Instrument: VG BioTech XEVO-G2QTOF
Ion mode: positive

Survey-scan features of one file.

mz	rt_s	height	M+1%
184.133	758	3.3e2	-
240.156	758	1.7e2	-
279.100	758	1.3e2	-
367.190	758	3.4e2	-
233.075	758	1.7e2	-
363.147	758	1.3e2	-
182.192	758	1.2e2	-
103.132	759	1.8e2	-
526.224	759	1.7e2	-
187.123	759	1.5e2	-
337.209	759	1.4e2	-
375.217	759	1.4e2	-
247.115	759	1.1e2	-
225.168	759	3.8e2	-
363.157	759	2.2e2	-
136.021	759	1.9e2	-
381.167	759	1.5e2	-
139.914	759	1.3e2	-
541.230	760	1.9e2	-
234.964	761	3.8e2	-
231.100	761	2.3e2	-
158.116	761	2.1e2	-
153.128	761	1.6e2	-
207.157	761	1.6e2	-
70.064	761	2.1e2	-
226.181	761	1.6e2	-
441.267	761	1.2e2	-
116.108	761	1.1e2	-
124.087	762	5.5e2	-
275.988	762	1.5e2	-
202.182	762	2.7e2	-
100.075	762	2.5e2	-
365.173	762	2.3e2	-
349.188	762	2.2e2	-
541.218	762	1.7e2	-
112.088	762	1.7e2	-
129.063	763	2.3e2	-
335.201	764	3.8e2	-
429.002	764	1.9e2	-
399.200	764	1.2e2	-
525.229	766	5.0e2	-
146.983	766	3.1e2	-
611.163	767	7.7e2	-
163.040	767	6.2e2	-
224.988	767	5.2e2	-
353.087	767	4.6e2	-
200.126	767	2.7e2	-
121.065	767	2.2e2	-
336.925	767	1.4e2	-
114.017	768	7.6e2	-
132.531	768	7.0e2	-
109.522	768	5.4e2	-
251.138	768	3.3e2	-
190.977	768	2.3e2	-
201.018	768	1.6e2	-
115.963	769	7.0e2	-
158.986	769	5.2e2	-
99.512	769	4.5e2	-
102.033	769	4.3e2	-
137.964	769	3.0e2	-
289.979	769	2.1e2	-
200.971	769	1.5e2	-
302.902	770	1.5e2	-
180.007	770	1.5e2	-
169.084	770	4.1e2	-
154.969	770	2.2e2	-
149.987	771	4.1e2	-
127.972	771	2.1e2	-
126.972	772	7.3e2	-
167.998	772	6.0e2	-
178.990	772	4.3e2	-
186.956	772	2.3e2	-
169.976	774	4.0e2	-
258.912	774	2.2e2	-
176.957	774	1.8e2	-
131.929	774	1.7e2	-
149.933	774	1.7e2	-
109.023	774	1.1e2	-
256.918	774	4.8e2	-
259.913	774	1.3e2	-
241.885	775	7.4e2	-
165.980	775	4.0e2	-
213.888	775	1.2e2	-
254.918	775	4.7e2	-
354.838	775	3.0e2	-
341.810	775	2.8e2	-
243.886	775	2.4e2	-
286.908	775	1.7e2	-
249.912	775	3.6e2	-
160.983	775	3.6e2	-
144.980	775	3.5e2	-
353.834	775	3.2e2	-
258.884	775	3.1e2	-
253.907	775	2.0e2	-
149.926	775	1.5e2	-
355.846	775	1.5e2	-
215.887	775	1.4e2	-
124.956	775	1.2e2	-
147.928	775	1.2e2	-
245.876	775	1.2e2	-
255.920	775	2.4e2	-
159.982	775	2.0e2	-
149.931	775	2.0e2	-
108.961	775	1.9e2	-
284.910	776	5.0e2	-
125.959	776	1.4e2	-
165.983	776	4.8e2	-
223.994	776	2.7e2	-
280.914	776	1.6e2	-
214.893	776	1.6e2	-
178.990	776	2.5e2	-
239.887	776	1.7e2	-
242.881	777	3.8e2	-
156.993	777	2.2e2	-
200.971	777	1.1e2	-
274.857	777	2.0e2	-
146.979	777	1.7e2	-
137.965	777	1.4e2	-
156.989	777	2.2e2	-
158.001	777	2.2e2	-
141.977	777	1.4e2	-
258.889	777	1.2e2	-
259.889	777	1.1e2	-
166.984	778	1.6e2	-
102.010	778	1.1e2	-
109.022	778	2.7e2	-
168.000	778	2.5e2	-
158.006	778	1.7e2	-
125.966	778	1.5e2	-
108.023	778	1.2e2	-
169.976	779	6.6e2	-
90.508	779	6.0e2	-
110.521	779	6.0e2	-
180.987	779	2.2e2	-
213.890	779	1.2e2	-
139.989	780	2.2e2	-
111.984	780	2.0e2	-
193.926	780	2.0e2	-
242.891	780	1.6e2	-
98.512	780	4.6e2	-
202.952	780	3.3e2	-
126.968	780	2.8e2	-
234.953	780	2.0e2	-
143.961	780	2.0e2	-
102.033	780	1.5e2	-
108.961	781	2.4e2	-
181.976	781	2.2e2	-
193.933	781	2.1e2	-
196.994	781	1.5e2	-
147.931	781	1.5e2	-
111.969	781	1.4e2	-
188.956	781	1.4e2	-
154.968	783	3.5e2	-
183.987	783	2.4e2	-
102.034	783	1.4e2	-
303.882	783	1.2e2	-
147.970	784	2.7e2	-
137.963	784	2.0e2	-
149.987	784	1.5e2	-
172.993	784	1.1e2	-
90.505	784	3.9e2	-
234.949	784	1.8e2	-
183.981	784	1.5e2	-
115.963	784	1.4e2	-
96.960	785	3.7e2	-
141.983	785	1.9e2	-
91.503	785	1.2e2	-
219.927	786	1.9e2	44
126.958	786	1.4e2	-
172.980	786	1.3e2	-
128.967	786	1.3e2	-
184.963	786	1.6e2	-
181.980	786	1.3e2	-
138.478	786	1.2e2	-
200.968	786	1.2e2	-
113.018	786	1.1e2	-
199.987	787	4.2e2	-
159.969	787	2.9e2	-
195.994	787	2.6e2	-
128.971	787	1.8e2	-
114.969	788	2.5e2	-
158.002	788	1.7e2	-
112.516	788	1.2e2	-
242.982	788	1.2e2	-
144.984	788	1.2e2	-
146.981	788	1.1e2	-
169.966	788	6.2e2	16
96.962	788	1.9e2	-
193.921	788	1.3e2	-
147.932	789	1.3e2	-
117.935	789	1.2e2	-
131.928	789	1.2e2	-
241.885	791	2.1e2	-
109.024	791	1.4e2	-
236.940	791	1.5e2	-
210.932	791	1.1e2	-
137.985	791	1.1e2	-
187.960	792	1.5e2	-
287.889	792	1.4e2	-
143.958	793	3.7e2	-
202.949	793	3.7e2	-
143.954	794	1.8e2	-
275.896	794	1.8e2	-
183.969	794	1.1e2	-
182.961	795	3.8e2	-
303.885	795	1.9e2	-
90.007	795	1.7e2	-
112.957	795	1.5e2	-
137.966	795	1.4e2	-
176.970	796	1.1e2	-
187.963	796	1.5e2	-
154.992	797	3.1e2	-
169.979	797	2.7e2	-
170.969	797	1.1e2	-
161.969	799	1.7e2	-
184.988	800	5.4e2	-
156.966	800	4.0e2	-
186.980	800	3.3e2	-
169.975	800	2.9e2	-
195.991	800	1.6e2	-
141.983	800	1.4e2	-
163.943	801	1.7e2	-
145.929	802	2.5e2	-
129.951	802	1.2e2	-
304.891	802	1.4e2	-
145.924	802	1.1e2	-
159.965	803	7.4e2	-
163.937	804	1.7e2	-
149.928	804	1.3e2	-
146.936	804	1.5e2	-
148.976	805	1.2e2	-
303.886	805	1.8e2	-
275.887	805	1.5e2	-
159.964	808	5.3e2	-
89.508	808	1.8e2	-
140.995	808	1.7e2	-
160.969	808	1.2e2	-
145.956	808	1.9e2	-
97.973	808	1.2e2	-
131.962	808	1.2e2	-
145.952	809	2.0e2	-
158.003	809	1.3e2	-
107.952	810	2.0e2	-
96.964	810	1.2e2	-
276.896	810	1.1e2	-
89.940	810	1.6e2	-
128.973	810	1.2e2	-
258.887	811	3.1e2	-
114.967	811	1.6e2	-
202.954	811	1.4e2	-
147.931	811	1.1e2	-
223.064	811	1.4e2	-
154.967	812	2.5e2	-
131.972	812	1.2e2	-
100.933	812	1.1e2	-
143.958	812	6.5e2	-
163.940	813	4.2e2	-
131.967	813	1.5e2	-
241.883	813	1.2e2	-
171.989	814	1.9e2	-
182.961	815	2.8e2	-
96.956	815	2.1e2	-
186.979	815	1.8e2	-
142.963	816	3.3e2	-
136.952	816	1.8e2	-
163.962	816	1.3e2	-
258.885	817	2.9e2	-
145.930	817	4.0e2	-
235.870	817	1.4e2	-
303.883	817	1.4e2	-
97.968	818	4.9e2	-
161.969	818	1.9e2	-
200.972	818	1.5e2	-
111.968	818	1.4e2	-
114.966	818	1.2e2	-
117.934	818	3.0e2	-
145.928	818	3.0e2	-
156.966	818	2.6e2	-
164.948	818	1.7e2	-
223.064	818	1.2e2	-
107.950	819	3.5e2	-
100.932	819	1.6e2	-
160.969	819	1.2e2	-
263.864	819	1.2e2	-
142.960	820	4.4e2	-
157.974	820	1.2e2	-
131.928	821	1.2e2	-
114.965	821	1.2e2	-
163.937	821	3.6e2	-
141.001	821	1.2e2	-
159.968	822	7.6e2	4
154.991	822	1.6e2	-
183.987	822	1.2e2	-
186.977	822	1.1e2	-
96.962	822	1.9e2	-
145.956	823	1.9e2	-
164.946	824	1.9e2	-
258.888	825	2.1e2	-
100.933	825	1.6e2	-
263.868	825	1.1e2	-
182.958	826	1.4e2	-
128.968	826	1.4e2	-
145.927	827	2.6e2	-
136.952	827	3.6e2	-
142.965	828	2.0e2	-
96.960	828	1.4e2	-
164.948	828	2.6e2	-
145.931	829	2.9e2	-
164.952	829	1.6e2	-
154.970	829	1.6e2	-
116.948	829	1.2e2	-
156.963	829	1.4e2	-
139.962	830	4.4e2	-
128.973	830	1.4e2	-
146.938	831	4.9e2	-
172.977	831	1.2e2	-
143.957	831	4.3e2	7
136.952	831	3.6e2	-
263.861	831	1.8e2	-
171.146	831	1.3e2	-
156.966	832	2.3e2	-
96.961	832	1.5e2	-
241.885	832	1.1e2	-
107.953	832	1.1e2	-
147.931	833	1.4e2	-
143.967	834	1.3e2	-
142.957	835	3.5e2	-
154.965	835	2.0e2	20
163.967	835	1.2e2	-
159.968	836	7.5e2	-
139.963	836	5.4e2	-
153.127	837	1.3e2	-
145.954	837	1.8e2	-
258.885	838	1.7e2	-
131.929	838	1.3e2	-
186.982	838	1.1e2	-
187.963	838	1.7e2	-
96.961	839	1.8e2	-
172.978	839	1.1e2	-
117.934	840	3.0e2	-
184.981	840	2.0e2	-
161.969	840	1.9e2	-
235.866	840	1.4e2	-
182.958	840	1.9e2	-
164.946	841	1.6e2	-
154.969	841	1.5e2	-
171.993	841	1.1e2	-
182.962	843	1.5e2	-
143.960	844	4.0e2	-
145.951	844	1.1e2	-
156.964	844	1.9e2	-
187.968	844	1.2e2	-
136.954	845	2.4e2	-
128.952	845	6.5e2	-
131.932	845	1.2e2	-
136.951	845	3.2e2	-
100.932	845	2.0e2	-
142.954	845	2.0e2	-
100.929	846	2.0e2	-
133.950	846	1.2e2	-
161.973	846	1.4e2	-
184.985	847	2.7e2	-
235.868	847	1.4e2	-
145.924	847	2.4e2	-
131.928	847	1.5e2	-
182.967	847	1.5e2	-
187.962	847	1.6e2	-
89.939	848	1.3e2	-
235.863	848	1.2e2	-
145.934	848	2.7e2	-
182.957	848	1.2e2	-
154.986	848	1.2e2	-
156.963	850	1.7e2	-
164.950	850	1.4e2	-
149.930	852	1.4e2	-
145.931	852	2.8e2	-
182.986	853	6.2e2	-
107.949	853	2.7e2	-
146.939	853	2.6e2	-
117.937	853	2.2e2	-
114.969	853	1.3e2	-
146.935	853	2.3e2	18
156.967	853	1.2e2	-
187.961	854	1.2e2	-
258.879	855	1.4e2	-
187.953	855	1.1e2	-
107.950	855	2.6e2	-
145.954	855	1.9e2	-
125.961	855	1.2e2	-
117.933	856	3.3e2	-
303.881	856	1.2e2	-
182.984	856	5.5e2	-
258.885	857	2.1e2	-
156.968	857	2.4e2	-
171.989	857	1.3e2	-
131.969	857	1.1e2	-
145.928	858	4.1e2	-
146.935	858	2.4e2	-
164.943	858	1.8e2	-
89.939	858	1.3e2	-
